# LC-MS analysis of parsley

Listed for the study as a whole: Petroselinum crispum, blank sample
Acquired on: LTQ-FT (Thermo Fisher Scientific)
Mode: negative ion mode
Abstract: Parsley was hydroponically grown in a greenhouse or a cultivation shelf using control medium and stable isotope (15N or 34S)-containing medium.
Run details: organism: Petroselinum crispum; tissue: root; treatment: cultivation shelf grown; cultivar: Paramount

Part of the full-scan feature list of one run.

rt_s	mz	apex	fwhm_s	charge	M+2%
2611	1153.364	2.2e4	12	1	-
2611	682.184	1.8e4	17	-	-
2611	1035.358	1.7e4	17	1	-
2611	647.219	1.7e4	28	1	-
2611	579.209	1.5e4	21	1	-
2611	753.210	1.5e4	16	1	-
2611	414.149	1.4e4	16	-	-
2611	1193.381	1.3e4	14	-	-
2611	769.256	1.3e4	12	-	-
2613	975.301	3.6e4	14	1	-
2613	971.259	2.8e4	14	1	-
2613	1307.429	1.7e4	12	1	44
2613	967.313	1.6e4	14	-	-
2613	547.240	1.5e4	14	-	-
2613	619.205	1.3e4	18	-	-
2613	620.177	1.3e4	12	-	-
2616	711.251	3.7e4	16	1	-
2616	203.082	3.4e4	9	-	-
2616	1155.380	2.4e4	14	1	22
2616	690.952	1.6e4	42	-	-
2616	607.167	1.4e4	18	-	-
2616	849.260	1.3e4	11	-	-
2618	631.178	5.7e4	11	1	-
2618	963.305	4.9e4	13	1	-
2618	669.219	1.6e4	18	1	-
2618	1027.332	1.5e4	13	-	-
2618	653.173	1.3e4	16	-	-
2620	347.117	3.3e4	20	1	-
2620	1083.416	1.9e4	13	1	-
2620	883.241	1.8e4	13	-	-
2620	595.298	1.5e4	13	-	-
2620	988.331	1.4e4	8	-	-
2620	614.197	1.3e4	22	-	-
2622	623.191	4.1e4	14	1	-
2622	1085.389	2.3e4	17	1	20
2622	697.235	1.3e4	14	-	-
2622	471.151	1.3e4	20	-	-
2624	453.140	5.8e4	14	1	-
2624	551.129	2.8e4	31	-	-
2624	805.257	2.2e4	18	1	-
2624	641.245	2.0e4	12	1	-
2624	641.172	1.7e4	14	1	-
2624	747.226	1.5e4	16	1	-
2624	614.182	1.4e4	45	-	-
2626	917.320	4.4e4	13	1	12
2626	463.219	3.0e4	14	1	-
2626	1081.333	2.3e4	29	-	-
2628	687.250	1.9e4	13	1	-
2628	657.203	1.5e4	11	-	-
2630	805.220	1.7e4	19	-	-
2630	683.313	1.5e4	11	1	-
2630	709.189	1.5e4	15	-	-
2630	632.174	1.3e4	14	-	-
2632	533.167	5.9e4	16	1	-
2632	605.235	3.2e4	14	1	-
2632	991.336	2.0e4	36	1	17
2632	375.166	1.8e4	14	-	-
2632	604.054	1.5e4	27	-	-
2633	203.082	6.6e4	35	1	-
2633	551.132	5.0e4	17	1	13
2633	691.235	2.0e4	38	-	-
2633	690.968	1.4e4	17	-	-
2633	589.098	1.3e4	28	1	-
2635	321.073	1.5e4	31	-	-
2635	573.124	1.5e4	23	-	-
2637	827.217	5.9e4	19	1	13
2637	1061.391	4.6e4	15	1	28
2637	645.167	3.7e4	17	1	11
2637	855.211	1.9e4	13	1	-
2637	579.136	1.6e4	15	-	-
2637	881.135	1.5e4	24	1	24
2637	465.140	1.4e4	13	-	-
2637	741.215	1.4e4	13	1	-
2637	847.294	1.3e4	21	1	-
2638	831.319	5.3e4	21	1	10
2638	987.326	2.8e4	15	-	-
2638	605.062	1.3e4	27	-	-
2638	614.169	1.3e4	32	-	-
2640	777.236	1.6e4	13	1	-
2641	843.210	3.3e4	20	1	14
2641	547.167	1.5e4	12	-	-
2641	727.293	1.4e4	15	1	-
2643	819.247	1.5e4	15	1	-
2645	569.245	2.5e4	14	1	-
2648	543.172	4.1e4	16	1	-
2648	763.209	1.8e4	47	1	-
2650	761.266	2.5e4	54	1	-
2650	1001.269	2.5e4	15	1	18
2650	693.251	2.4e4	22	1	-
2650	695.146	1.9e4	18	1	-
2650	951.253	1.7e4	18	1	-
2650	885.293	1.6e4	23	1	-
2650	823.220	1.6e4	16	1	-
2650	547.146	1.4e4	21	1	-
2650	537.162	1.3e4	17	-	-
2652	771.199	5.4e4	13	1	13
2652	593.151	1.7e4	17	-	-
2654	609.219	4.9e4	17	1	-
2654	551.271	2.4e4	14	1	-
2654	757.304	1.5e4	15	1	-
